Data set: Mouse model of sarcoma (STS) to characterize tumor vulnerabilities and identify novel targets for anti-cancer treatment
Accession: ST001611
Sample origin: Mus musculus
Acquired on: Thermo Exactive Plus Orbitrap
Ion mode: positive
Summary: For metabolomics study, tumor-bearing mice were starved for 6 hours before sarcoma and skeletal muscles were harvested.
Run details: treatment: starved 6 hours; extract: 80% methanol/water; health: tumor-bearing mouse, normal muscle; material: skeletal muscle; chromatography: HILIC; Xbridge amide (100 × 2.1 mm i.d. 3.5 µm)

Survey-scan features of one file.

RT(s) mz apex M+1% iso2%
181 494.324 1.3e6 - -
181 440.335 1.0e6 - -
181 72.078 6.3e5 - -
183 482.325 5.5e6 26 -
183 97.182 1.3e6 - -
183 480.307 9.9e5 - -
183 97.180 6.1e5 - -
184 482.360 2.4e6 26 -
184 416.339 8.8e5 - -
184 388.290 7.5e5 - -
185 153.066 9.1e5 - -
187 454.294 2.8e6 28 -
187 366.375 8.9e5 - -
187 414.323 7.2e5 - -
188 386.212 2.8e6 36 -
188 316.249 2.3e6 16 -
192 104.107 7.3e5 - -
192 86.096 6.5e5 - -
194 314.233 9.2e5 17 -
201 139.050 8.7e5 - -
201 404.222 5.6e5 28 5
211 171.149 6.0e5 - -
212 804.554 3.6e6 49 -
212 701.559 9.6e5 42 -
212 440.410 8.8e5 31 -
213 139.050 1.3e6 - -
216 242.100 1.3e6 10 -
216 788.523 8.9e5 50 14
217 220.118 1.6e7 10 1
218 288.217 2.4e6 16 1
218 139.050 2.2e6 7 -
219 830.570 4.2e6 50 -
227 203.139 5.6e5 11 -
228 137.046 4.0e6 - -
228 780.554 2.8e6 48 -
228 118.086 1.4e6 - -
231 136.062 1.2e6 5 -
231 730.539 1.1e6 46 -
240 137.046 1.0e7 5 -
240 703.575 9.0e6 43 10
240 756.554 3.6e6 44 -
240 184.074 6.5e5 5 -
241 115.070 6.3e5 - -
241 171.149 5.9e5 11 -
248 114.066 2.2e7 5 -
248 300.290 2.4e6 18 2
248 282.279 1.0e6 20 2
248 139.050 6.2e5 8 -
249 171.149 6.4e5 - -
254 115.069 1.1e6 - -
254 89.618 7.8e5 - -
256 227.125 9.1e5 8 -
258 268.104 1.5e6 10 1
260 118.086 1.6e6 - -
261 171.149 6.3e5 - -
266 89.618 1.3e6 - -
269 806.569 2.5e7 51 -
269 764.523 6.8e5 49 -
269 89.730 6.7e5 - -
269 171.149 5.5e5 - -
270 374.212 1.2e7 28 4
273 280.275 1.3e6 16 -
276 372.244 4.4e6 27 3
276 324.244 3.7e6 23 2
278 358.228 2.0e6 24 3
278 398.259 1.3e6 25 3
280 260.186 4.2e6 14 1
280 252.244 2.3e6 16 -
281 294.254 2.0e6 18 1
281 832.585 1.1e6 57 -
283 296.212 7.5e5 19 -
284 226.228 7.0e5 14 -
287 224.212 1.8e6 13 -
288 209.201 6.9e5 14 -
290 185.111 1.3e6 10 4
291 198.197 3.3e6 12 -
296 86.952 5.8e5 - -
297 212.118 3.0e6 12 -
298 782.569 1.5e7 49 -
298 732.554 3.6e6 43 11
298 112.051 8.2e5 6 -
298 86.951 7.7e5 1 -
298 790.574 6.1e5 49 -
300 130.159 1.2e7 8 -
300 182.191 8.8e6 13 1
303 170.165 4.4e6 10 -
306 808.582 5.9e6 49 13
307 84.285 7.9e5 - -
308 155.154 1.2e6 9 -
310 212.176 2.7e6 11 1
311 240.102 7.2e5 - -
313 137.046 3.5e6 - -
318 84.285 1.0e6 - -
320 758.569 1.9e7 46 12
321 137.046 4.5e6 6 -
327 137.046 4.3e6 - -
327 269.088 6.3e5 12 2
333 731.607 5.6e5 47 -
340 246.170 1.2e6 12 1
341 784.583 3.8e6 47 12
